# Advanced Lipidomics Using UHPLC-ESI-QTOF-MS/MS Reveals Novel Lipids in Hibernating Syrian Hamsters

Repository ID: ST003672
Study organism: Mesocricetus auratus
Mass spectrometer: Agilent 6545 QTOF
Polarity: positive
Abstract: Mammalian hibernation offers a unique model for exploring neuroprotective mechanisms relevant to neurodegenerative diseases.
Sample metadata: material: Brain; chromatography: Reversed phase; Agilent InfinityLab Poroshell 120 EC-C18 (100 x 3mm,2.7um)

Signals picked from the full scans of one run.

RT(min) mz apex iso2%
10.27 806.645 6.6e2 -
10.27 892.643 4.9e2 -
10.27 498.487 5.2e2 -
10.27 936.606 5.2e2 -
10.28 640.589 6.7e2 -
10.29 801.611 1.7e3 -
10.30 1016.605 6.1e2 -
10.31 785.669 7.2e2 -
10.32 794.676 4.5e2 -
10.33 747.627 4.6e2 -
10.33 377.330 4.5e2 -
10.38 796.582 5.1e2 -
10.39 513.419 4.5e2 -
10.40 792.564 5.1e2 -
10.42 167.154 4.7e2 -
10.43 164.924 4.7e2 -
10.45 178.122 4.6e2 -
10.45 120.091 8.1e2 -
10.45 794.569 4.5e2 -
10.47 750.591 9.4e2 -
10.48 469.393 4.6e2 -
10.53 190.941 9.4e2 -
10.53 385.378 5.6e2 -
10.53 527.435 5.1e2 -
10.53 140.126 5.0e2 -
10.53 403.233 4.6e2 -
10.54 746.561 4.5e2 -
10.54 766.534 5.8e2 -
10.56 745.556 8.0e2 -
10.56 104.107 6.5e2 -
10.56 469.392 5.0e2 -
10.56 435.265 4.7e2 -
10.57 150.112 7.4e2 -
10.57 148.954 4.5e2 -
10.61 188.968 5.5e2 -
10.61 285.229 1.4e3 -
10.61 178.123 4.7e2 -
10.62 790.616 7.6e2 -
10.63 802.676 1.6e3 -
10.63 742.618 4.9e2 -
10.64 789.613 1.5e3 -
10.64 754.551 1.1e3 -
10.65 824.657 6.4e2 -
10.65 114.091 1.0e3 -
10.66 850.674 5.7e2 -
10.66 926.596 5.0e2 -
10.67 605.550 1.1e3 -
10.68 828.692 1.3e3 -
10.68 644.494 4.5e2 -
10.68 176.139 4.6e2 -
10.70 829.695 7.7e2 -
10.70 764.600 6.3e2 -
10.73 636.603 7.6e2 -
10.73 391.351 4.7e2 -
10.75 112.095 5.0e2 -
10.76 500.380 6.5e2 -
10.78 399.317 5.0e2 -
10.78 178.123 4.5e2 -
10.79 832.653 5.8e2 -
10.80 745.593 1.4e3 -
10.82 225.131 2.0e3 -
10.82 752.558 1.4e3 -
10.82 796.582 8.0e2 -
10.83 151.096 4.8e2 -
10.83 644.494 4.6e2 -
10.84 776.607 1.9e3 -
10.84 106.966 7.7e2 -
10.84 198.993 4.8e2 -
10.85 676.527 7.2e2 -
10.87 742.572 5.1e2 -
10.92 151.096 5.4e2 -
10.93 557.446 4.5e2 -
10.94 294.206 5.0e2 -
10.95 564.359 4.6e2 -
10.98 820.522 1.0e3 -
10.98 815.634 7.2e2 -
10.98 333.334 4.5e2 -
10.99 798.540 2.0e3 -
10.99 658.510 4.7e2 -
10.99 435.265 4.7e2 -
11.00 812.616 1.4e3 -
11.00 837.619 6.0e2 -
11.01 816.638 4.6e2 -
11.02 814.677 6.4e2 -
11.03 796.665 5.5e2 -
11.04 813.619 9.5e2 -
11.05 104.107 6.7e2 -
11.06 834.609 5.2e2 -
11.06 836.656 5.0e2 -
11.06 836.616 1.0e3 -
11.07 198.993 4.9e2 -
11.08 176.139 4.7e2 -
11.09 454.347 5.8e2 -
11.09 770.604 1.5e3 21
11.10 663.493 5.2e2 -
11.11 391.350 5.4e2 -
11.12 388.318 5.3e2 -
11.12 327.201 4.8e2 -
11.13 608.608 4.6e2 -
11.13 786.681 1.1e3 -
11.13 761.593 1.0e3 -
11.13 893.656 6.4e2 -
11.13 808.664 5.0e2 -
11.13 443.345 4.6e2 -
11.14 732.551 8.2e2 -
11.14 937.620 7.5e2 -
11.14 294.206 5.0e2 -
11.15 658.536 7.0e2 -
11.15 447.346 5.0e2 -
11.15 835.682 1.2e3 -
11.15 892.654 1.1e3 -
11.16 828.511 6.1e2 -
11.16 850.591 4.9e2 -
11.16 769.591 1.3e3 -
11.17 936.617 1.4e3 -
11.17 834.679 2.1e3 -
11.18 800.618 7.1e2 -
11.18 754.574 6.9e2 -
11.18 403.233 5.6e2 -
11.18 350.326 4.7e2 -
11.19 805.579 6.8e2 -
11.19 198.992 4.5e2 -
11.20 461.286 6.7e2 -
11.21 912.679 4.5e2 -
11.22 805.662 1.7e3 -
11.22 817.593 5.6e2 -
11.23 403.361 8.9e2 -
11.23 775.636 6.6e2 -
11.23 898.597 5.2e2 -
11.23 477.368 4.8e2 -
11.23 816.553 9.3e2 -
11.23 592.566 8.3e2 -
11.24 810.586 1.9e3 27
11.24 816.589 8.6e2 -
11.24 841.650 5.0e2 -
11.24 838.535 4.7e2 -
11.25 425.366 6.3e2 -
11.25 892.608 5.2e2 -
11.25 443.345 4.5e2 -
11.25 876.614 1.8e3 -
11.25 610.577 7.2e2 -
11.25 838.628 7.1e2 -
11.25 182.165 5.8e2 -
11.26 757.631 4.8e2 -
11.26 445.381 5.6e2 -
11.27 852.621 7.2e2 -
11.27 409.320 1.6e3 -
11.27 779.575 5.8e2 -
11.27 833.690 4.6e2 -
11.28 396.307 5.3e2 -
11.28 879.588 4.9e2 -
11.28 172.115 4.5e2 -
11.28 443.305 1.5e3 -
11.28 429.289 1.3e3 -
11.28 164.128 6.2e2 -
11.28 666.637 5.6e2 -
11.28 171.157 4.7e2 -
11.29 778.574 7.7e2 -
11.29 541.452 6.0e2 -
11.29 377.330 5.6e2 -
11.29 415.274 5.2e2 -
11.30 836.601 2.0e3 -
11.30 636.592 9.0e2 -
11.30 782.640 1.9e3 24
11.30 902.629 1.4e3 -
11.30 437.352 7.7e2 -
11.30 842.605 7.1e2 -
11.30 230.248 5.0e2 -
11.30 424.338 4.8e2 -
11.31 697.653 2.1e3 -
11.31 730.565 2.0e3 -
11.31 918.623 5.9e2 -
11.31 618.577 7.3e2 -
11.31 854.525 5.5e2 -
11.31 801.648 5.4e2 -
11.32 705.562 7.5e2 -
11.32 878.526 4.4e2 -
11.33 796.523 1.5e3 23
11.33 824.697 6.0e2 -
11.33 400.347 4.7e2 -
11.33 453.398 6.2e2 -
11.33 554.532 5.3e2 -
11.33 726.539 4.8e2 -
11.33 341.263 4.7e2 -
11.33 463.316 4.5e2 -
11.34 601.473 4.9e2 -
11.35 775.543 1.7e3 -
11.35 711.661 6.2e2 -
11.35 530.530 4.5e2 -
11.36 686.530 5.8e2 -
11.36 725.676 6.1e2 -
11.36 377.330 6.1e2 -
11.37 670.535 1.5e3 -
11.37 483.409 8.4e2 -
11.37 610.514 7.3e2 -
11.37 744.554 5.8e2 -
11.37 268.998 5.5e2 -
11.37 394.352 1.6e3 -
11.37 667.668 1.2e3 -
11.37 785.616 7.0e2 -
11.38 584.473 9.2e2 -
11.38 469.393 7.5e2 -
11.38 435.265 7.2e2 -
11.41 863.622 1.2e3 30
11.42 571.461 6.8e2 -
11.42 461.286 4.7e2 -
11.42 767.619 4.6e2 -
11.43 639.496 1.5e3 -
11.43 655.471 6.7e2 -
11.43 596.575 6.0e2 -
11.43 948.588 5.9e2 -
11.43 783.104 5.6e2 -
11.43 731.575 4.4e2 -
11.44 634.540 1.9e3 -
11.44 964.584 5.7e2 -
11.44 818.695 5.1e2 -
11.44 214.253 4.8e2 -
11.44 930.542 4.6e2 -
11.44 785.086 1.2e3 -
11.44 842.541 9.9e2 40
11.44 104.107 8.5e2 -
11.44 182.165 6.1e2 -
11.44 870.669 5.9e2 -
11.44 615.487 5.1e2 -
11.44 401.347 4.4e2 -
11.46 1524.191 6.4e2 45
11.46 572.452 5.8e2 -
11.46 672.527 4.6e2 -
11.46 450.341 4.5e2 -
11.46 896.684 1.5e3 -
11.46 112.112 6.0e2 -
11.47 667.646 2.1e3 -
11.47 380.337 9.1e2 -
11.47 609.593 8.1e2 -
11.47 972.529 5.6e2 -
11.47 396.308 4.9e2 -
11.47 742.617 4.8e2 -
11.47 869.560 1.7e3 -
11.47 388.394 1.1e3 -
11.47 868.596 6.1e2 -
11.48 798.093 1.4e3 -
11.48 862.619 1.3e3 -
11.48 1608.232 5.4e2 58
11.48 456.285 4.9e2 -
11.50 452.394 1.5e3 -
11.50 343.296 7.4e2 -
11.50 928.645 5.0e2 -
11.50 770.569 1.8e3 -
11.50 1550.207 8.9e2 49
11.50 594.350 6.5e2 -
11.50 792.558 6.5e2 -
11.51 540.303 7.8e2 -
11.51 898.696 7.1e2 -
11.51 755.579 4.9e2 -
11.51 860.616 7.5e2 -
11.51 776.563 4.6e2 -
11.52 771.573 8.1e2 -
11.52 818.636 6.1e2 -
11.53 1566.224 1.1e3 58
11.53 742.536 5.6e2 -
11.53 1634.249 4.7e2 -
11.54 720.554 1.9e3 -
11.54 990.598 8.1e2 -
11.54 761.588 7.7e2 -
11.54 998.545 6.4e2 -
11.54 946.572 5.5e2 -
11.56 952.612 9.2e2 -
11.56 974.603 7.2e2 -
11.56 1204.402 6.9e2 -
11.56 1592.240 6.5e2 65
11.56 800.110 5.9e2 -
11.56 1598.205 1.4e3 54
11.56 918.598 1.2e3 -
11.56 854.637 1.0e3 -
11.56 862.699 8.8e2 -
11.56 610.541 7.6e2 -
11.56 628.355 6.7e2 -
11.57 840.570 1.7e3 -
11.57 852.587 1.3e3 -
11.57 870.560 8.5e2 -
11.57 823.607 7.1e2 -
11.57 904.573 6.8e2 -
11.57 850.591 6.2e2 -
11.57 956.556 5.6e2 -
11.57 908.592 5.4e2 -
11.57 911.552 4.9e2 -
11.60 1584.232 8.3e2 -
11.60 399.353 4.5e2 -
11.61 676.634 1.0e3 -
11.61 340.393 8.5e2 -
11.61 862.554 8.4e2 -
11.61 612.592 8.0e2 -
11.61 615.564 7.5e2 -
11.61 878.634 7.3e2 -
11.61 615.489 6.7e2 -
11.61 392.288 6.0e2 -
11.62 803.628 2.0e3 -
11.62 806.633 1.1e3 -
11.62 755.544 9.4e2 -
11.62 555.534 8.5e2 -
11.62 405.368 5.2e2 -
11.62 838.711 4.8e2 -
11.64 716.558 2.1e3 -
11.64 409.320 2.0e3 -
11.64 395.305 1.9e3 -
11.64 449.337 1.6e3 -
11.64 429.289 1.4e3 -
11.64 936.618 1.3e3 -
11.64 590.548 7.5e2 -
11.64 415.274 6.5e2 -
11.64 598.576 6.3e2 -
11.64 904.645 6.2e2 -
11.64 391.350 6.1e2 -
11.64 738.540 5.9e2 -
11.64 429.375 4.9e2 -
11.67 794.567 2.0e3 -
11.67 754.575 1.9e3 -
11.67 829.643 1.9e3 -
11.67 371.317 1.5e3 -
11.67 423.337 1.5e3 -
11.67 443.305 1.4e3 -
11.67 778.572 1.2e3 -
11.67 912.717 1.1e3 -
11.67 457.321 1.1e3 -
11.67 916.646 9.7e2 -
11.67 816.550 8.2e2 -
11.67 513.419 6.4e2 -
11.67 858.668 6.3e2 -
11.67 395.356 5.9e2 -
11.67 497.425 5.9e2 -
11.67 728.590 5.3e2 -
11.68 526.431 1.8e3 -
11.68 444.379 1.6e3 -
11.68 781.560 1.5e3 -
11.68 582.556 9.4e2 -
11.68 594.591 8.0e2 -
11.68 888.570 6.9e2 -
11.68 884.685 6.7e2 -
11.68 727.586 6.5e2 -
11.68 741.644 5.1e2 -
11.70 391.284 2.0e3 -
11.70 424.363 1.5e3 -
11.70 763.657 1.5e3 -
11.70 540.447 1.1e3 -
11.70 840.649 1.1e3 -
11.70 385.378 9.7e2 -
11.70 628.497 9.5e2 -
11.70 852.690 8.9e2 -
11.72 827.675 2.1e3 -
11.72 796.607 1.9e3 -
11.72 580.566 1.5e3 -
11.72 884.728 8.4e2 -
11.72 477.368 5.8e2 -
11.72 632.583 5.8e2 -
11.72 725.605 4.8e2 -
11.74 369.428 1.8e3 -
11.74 831.696 1.6e3 -
11.74 627.492 1.3e3 -
11.74 369.383 1.3e3 -
11.74 419.315 9.2e2 -
11.74 938.630 8.3e2 -
11.74 163.968 5.6e2 -
11.74 654.602 4.5e2 -
11.74 241.040 4.4e2 -
11.76 817.645 2.0e3 -
11.76 408.368 1.0e3 -
11.76 585.479 5.5e2 -
11.79 854.719 1.4e3 -
11.79 792.628 1.1e3 -
11.79 531.407 1.0e3 -
11.79 579.537 6.9e2 -
11.79 419.351 1.8e3 -
11.79 570.457 1.5e3 -
11.79 531.476 1.2e3 -
11.79 778.652 7.8e2 -
11.79 770.647 7.8e2 -
11.79 151.096 6.2e2 -
11.80 569.433 1.2e3 -
11.80 823.568 7.4e2 -
11.80 508.457 5.5e2 -
11.80 242.284 5.2e2 -
11.80 681.484 4.5e2 -
11.82 843.665 1.5e3 -
11.82 994.717 8.9e2 -
11.82 972.734 8.1e2 -
11.82 557.447 6.7e2 -
11.82 726.540 5.6e2 -
11.82 463.316 4.7e2 -
11.83 844.668 1.4e3 -
11.83 605.455 1.4e3 -
11.83 833.611 1.2e3 -
11.83 861.686 1.1e3 -
11.83 494.566 9.0e2 -
11.83 447.347 8.6e2 -
11.83 787.554 7.7e2 -
11.83 659.405 5.5e2 -
11.83 350.326 5.4e2 -
11.83 591.465 5.2e2 -
11.83 506.395 5.0e2 -
11.83 642.592 4.9e2 -
